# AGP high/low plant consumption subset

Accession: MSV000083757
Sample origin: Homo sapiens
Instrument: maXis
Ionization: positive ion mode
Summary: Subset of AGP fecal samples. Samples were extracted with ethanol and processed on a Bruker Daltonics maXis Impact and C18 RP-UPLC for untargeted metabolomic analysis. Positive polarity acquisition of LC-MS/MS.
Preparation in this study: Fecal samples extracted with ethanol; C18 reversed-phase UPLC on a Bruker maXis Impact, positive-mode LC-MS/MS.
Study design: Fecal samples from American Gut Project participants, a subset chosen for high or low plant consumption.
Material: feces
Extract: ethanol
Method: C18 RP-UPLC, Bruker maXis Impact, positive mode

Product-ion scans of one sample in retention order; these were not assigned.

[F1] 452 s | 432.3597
strong (>30%): 98.9846
medium (5-30%): 432.3592 191.1066 164.0836 116.9952
weak (<5%): 192.1098 189.0912 152.0828

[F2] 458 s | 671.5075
strong (>30%): 671.5078 357.2799
medium (5-30%): 358.2821 339.2678 299.2596 283.2659 282.2794 147.1166 135.1181
weak (<5%): 247.1697

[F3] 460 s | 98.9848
strong (>30%): 98.9860
medium (5-30%): 80.9742

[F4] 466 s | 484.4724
strong (>30%): 467.4675 466.4603 284.2936
medium (5-30%): 484.4694 448.4550 302.3081 267.2843 266.2853 200.2004 95.0845

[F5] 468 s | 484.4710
strong (>30%): 466.4615 284.2934
medium (5-30%): 484.4734 467.4640 448.4459 302.3023 267.2881 266.2826 200.2014 83.0858

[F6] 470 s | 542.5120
strong (>30%): 542.5162 525.5054 524.5048 270.2834 142.0280
medium (5-30%): 540.5027 522.4820 506.4961 255.2078 81.0709

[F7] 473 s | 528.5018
strong (>30%): 510.4893
medium (5-30%): 528.4976 525.4151 511.4936 492.4795 270.2830 256.2632 252.2674 238.2544 83.0863

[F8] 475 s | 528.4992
strong (>30%): 528.4958 511.4932 510.4884
medium (5-30%): 492.4825 256.2648 239.2586 238.2538 226.2554
weak (<5%): 272.2616 257.2658

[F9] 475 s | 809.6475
strong (>30%): 809.6483
medium (5-30%): 283.2640
weak (<5%): 808.0182 807.6816 553.4031 509.5168 312.2969 311.2977 284.2624 241.1881

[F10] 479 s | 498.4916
strong (>30%): 481.4818 480.4796 98.9847
medium (5-30%): 498.4871 482.4857 298.3121 270.2809 256.2682 252.2700 242.2499

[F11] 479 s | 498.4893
strong (>30%): 498.4891 481.4783 480.4785 98.9850
medium (5-30%): 316.3194 298.3106 280.3020 270.2849 256.2631 200.2022

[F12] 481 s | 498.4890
strong (>30%): 480.4780 98.9847
medium (5-30%): 498.4952 481.4847 316.3209 298.3185 280.2989 267.1716 200.2000 116.9949

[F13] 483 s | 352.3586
strong (>30%): 352.3585
medium (5-30%): 144.0827 86.0977
weak (<5%): 347.3545 170.1573 151.0925 134.0865 129.0682 115.0542 101.0548

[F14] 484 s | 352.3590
strong (>30%): 352.3585
medium (5-30%): 264.2448 189.1344 156.0760 146.1018 144.0802 139.1460 117.0685 95.0879 93.0696

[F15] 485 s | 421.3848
strong (>30%): 421.3827 189.1652 147.1169 93.0715
medium (5-30%): 245.2318 229.2017 217.1919 177.1637 135.1193 121.1016

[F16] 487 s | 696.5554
strong (>30%): 414.2998
medium (5-30%): 415.3024 339.2672 321.2594 215.1788 201.1653 147.1192 76.0398
weak (<5%): 159.1169 158.0812

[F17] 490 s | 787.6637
strong (>30%): 311.2937 283.2626
medium (5-30%): 312.2970 284.2680

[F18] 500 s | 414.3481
strong (>30%): 414.3476 151.0757
medium (5-30%): 191.1049 152.0809 150.0670 123.0802 122.0744
weak (<5%): 205.1245 177.0909 95.0862

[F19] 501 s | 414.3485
strong (>30%): 414.3468 151.0754
medium (5-30%): 205.1246 191.1024 165.0894 152.0810 150.0675 123.0796 122.0710 95.0825

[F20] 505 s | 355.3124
strong (>30%): 355.3118 187.1239
medium (5-30%): 340.2848 213.1380 199.1254 188.1251 186.1158 185.1077 172.0992 171.0917

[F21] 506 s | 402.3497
strong (>30%): 402.3500
medium (5-30%): 177.0905 138.0679 137.0600 136.0517
weak (<5%): 178.0956 163.0751 150.0677 123.0472 121.0643

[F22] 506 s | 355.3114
strong (>30%): 355.3096 187.1233
medium (5-30%): 199.1248 188.1293 186.1133 172.0992 171.0946
weak (<5%): 340.2904 213.1396 185.1092

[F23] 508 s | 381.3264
strong (>30%): 381.3250 187.1233
medium (5-30%): 213.1378 199.1219 186.1189 172.1016 171.0943
weak (<5%): 379.3737 211.1219 188.1252

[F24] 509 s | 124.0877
strong (>30%): 124.0872
medium (5-30%): 123.0912 123.0447

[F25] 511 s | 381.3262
strong (>30%): 381.3289 187.1240
medium (5-30%): 213.1363 199.1229 188.1271 186.1150 185.1035 173.1087 172.1008 131.0844

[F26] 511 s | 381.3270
strong (>30%): 381.3259 187.1221
medium (5-30%): 379.3339 213.1384 200.1280 199.1243 188.1286 186.1136 173.1082 159.1161

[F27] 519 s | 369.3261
strong (>30%): 369.3271 187.1222
medium (5-30%): 199.1233 186.1160 172.1034
weak (<5%): 213.1367 188.1261 185.1080 173.1050 171.0902

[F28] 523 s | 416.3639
strong (>30%): 416.3643 151.0755
medium (5-30%): 191.1066 152.0805 150.0678
weak (<5%): 205.1243 177.0910 165.0913 123.0811 122.0721

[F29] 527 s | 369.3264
strong (>30%): 369.3262 187.1238
medium (5-30%): 200.1305 199.1242 186.1147
weak (<5%): 354.3080 213.1387 188.1258 173.1041 172.1008

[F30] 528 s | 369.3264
strong (>30%): 369.3268 187.1229
medium (5-30%): 186.1164
weak (<5%): 213.1379 200.1327 199.1236 188.1273 185.1097 172.0995 171.0928

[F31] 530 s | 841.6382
strong (>30%): 841.6369
medium (5-30%): 255.2317
weak (<5%): 838.6915 837.6870 613.4282 311.2945 284.2665 283.2638 256.2366 227.2026

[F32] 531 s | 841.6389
strong (>30%): 841.6377
medium (5-30%): 837.6837 283.2639
weak (<5%): 838.6796 312.3000 311.2955 284.2678 256.2367 255.2318 227.2013

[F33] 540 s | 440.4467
strong (>30%): 440.4416
medium (5-30%): 438.3903 438.3018 422.4316 179.0843 157.0990 133.1069 107.0838 100.9844 98.9838

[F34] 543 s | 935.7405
strong (>30%): 283.2639
medium (5-30%): 311.2948 284.2667 255.2323
weak (<5%): 312.2979 256.2356

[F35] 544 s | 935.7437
strong (>30%): 283.2639
medium (5-30%): 312.2990 311.2945 284.2665 255.2334
weak (<5%): 256.2370

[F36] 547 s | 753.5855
strong (>30%): 753.5858
weak (<5%): 750.6376 284.2714 283.2657 256.2320 255.2339 163.0455

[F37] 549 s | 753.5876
strong (>30%): 753.5896
weak (<5%): 751.5978 749.6415 525.3773 311.2921 284.2687 283.2593 228.2057 163.0351 147.0877

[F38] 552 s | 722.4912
strong (>30%): 664.4552 663.4539 496.2698 495.2659 439.2024 327.0796
medium (5-30%): 685.4388 607.3876 551.3280 383.1420

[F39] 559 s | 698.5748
strong (>30%): 416.3160
medium (5-30%): 417.3198 342.2910 341.2832 323.2743 311.2958 135.1160
weak (<5%): 189.1640 149.1346 133.1014

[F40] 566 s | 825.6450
strong (>30%): 825.6450
weak (<5%): 822.7021 821.6917 284.2631 283.2610

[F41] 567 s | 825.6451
strong (>30%): 825.6442
weak (<5%): 822.6957 821.6920 569.3990 311.3007 284.2697 283.2641 255.2363

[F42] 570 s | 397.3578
strong (>30%): 397.3599
medium (5-30%): 382.3291 200.1311 188.1280 187.1235
weak (<5%): 369.3201 329.1444 199.1376 186.1145 131.0737

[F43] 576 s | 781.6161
strong (>30%): 781.6170
weak (<5%): 779.6454 778.6613 777.6625 525.3747 284.2724 283.2643 255.2385

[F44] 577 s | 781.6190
strong (>30%): 781.6174
weak (<5%): 779.6292 778.6794 743.1350 526.3762 426.3031 284.2690 283.2629

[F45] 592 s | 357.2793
strong (>30%): 357.2774
medium (5-30%): 301.2206 264.1978 263.2173 261.1891 243.2069 235.1673 149.1292 147.1177 105.0729

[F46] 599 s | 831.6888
strong (>30%): 311.2950 283.2638
medium (5-30%): 312.2985 284.2669

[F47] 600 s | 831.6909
strong (>30%): 311.2944 283.2633
medium (5-30%): 312.2977 284.2671

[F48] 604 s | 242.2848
strong (>30%): 242.2879
medium (5-30%): 225.1107 182.9162 181.1471 100.1139 99.1206

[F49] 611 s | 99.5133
strong (>30%): 98.0091 97.0104
medium (5-30%): 89.9513 79.0878 79.0032
weak (<5%): 88.0029

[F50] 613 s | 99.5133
strong (>30%): 97.0105 96.0097
medium (5-30%): 98.0068 88.0073 87.0045 74.9352
weak (<5%): 97.0387 89.9402

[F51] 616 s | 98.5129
strong (>30%): 96.0108 87.0050
medium (5-30%): 97.0127 95.1055 95.0131 89.0033 86.0069 84.9497 74.9385

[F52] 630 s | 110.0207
strong (>30%): 96.0095
medium (5-30%): 110.0179 95.0271 90.9540 87.0050 79.1130 78.0010

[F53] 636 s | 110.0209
strong (>30%): 105.0175 99.0123 96.0107 87.0036 86.0070
medium (5-30%): 90.9502 78.0004

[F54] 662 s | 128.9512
strong (>30%): 128.9497 114.9695
medium (5-30%): 116.9702 91.9574

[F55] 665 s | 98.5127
strong (>30%): 96.0098 87.0050
medium (5-30%): 95.0157 88.9535 86.0080

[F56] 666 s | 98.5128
strong (>30%): 96.0094 87.0060
medium (5-30%): 95.0114 87.0346 86.0083
weak (<5%): 88.9515

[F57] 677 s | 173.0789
strong (>30%): 173.0799 149.9368 148.9777
medium (5-30%): 149.9638 148.9527 145.8419 132.0069 131.9316 107.0211 90.9030

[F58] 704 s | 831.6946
strong (>30%): 311.2953 283.2638
medium (5-30%): 312.2980 284.2671

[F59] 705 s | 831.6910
strong (>30%): 311.2946 283.2634
medium (5-30%): 312.2974 284.2666

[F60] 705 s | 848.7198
strong (>30%): 848.7173 311.2940 283.2633
medium (5-30%): 312.2986 284.2664
weak (<5%): 807.9981 313.2987

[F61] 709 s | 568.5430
strong (>30%): 568.5399 170.1540
medium (5-30%): 566.4341 205.1578 165.1257 85.0993
weak (<5%): 382.3720 159.1142 147.0808 142.0808

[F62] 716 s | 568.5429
strong (>30%): 568.5425 170.1557
medium (5-30%): 566.4393 550.5519 475.3602 382.3721 284.3008 205.1593 184.1688 165.1263

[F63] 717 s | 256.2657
strong (>30%): 256.2632
medium (5-30%): 123.1152 101.0362 97.1028 79.0525
weak (<5%): 175.1495

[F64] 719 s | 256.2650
strong (>30%): 256.2634
medium (5-30%): 135.1153 97.0675

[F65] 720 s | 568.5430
strong (>30%): 568.5383 170.1554
medium (5-30%): 551.5178 439.4246 205.1583 171.1577 169.1049 165.1276 163.1109 145.1007

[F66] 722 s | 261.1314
strong (>30%): 261.1302
medium (5-30%): 259.1081 81.0744

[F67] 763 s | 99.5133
strong (>30%): 97.0099 96.0102 87.0044
medium (5-30%): 98.0074

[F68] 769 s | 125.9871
strong (>30%): 84.9607
medium (5-30%): 120.9869 116.9727 102.9471
weak (<5%): 94.0140
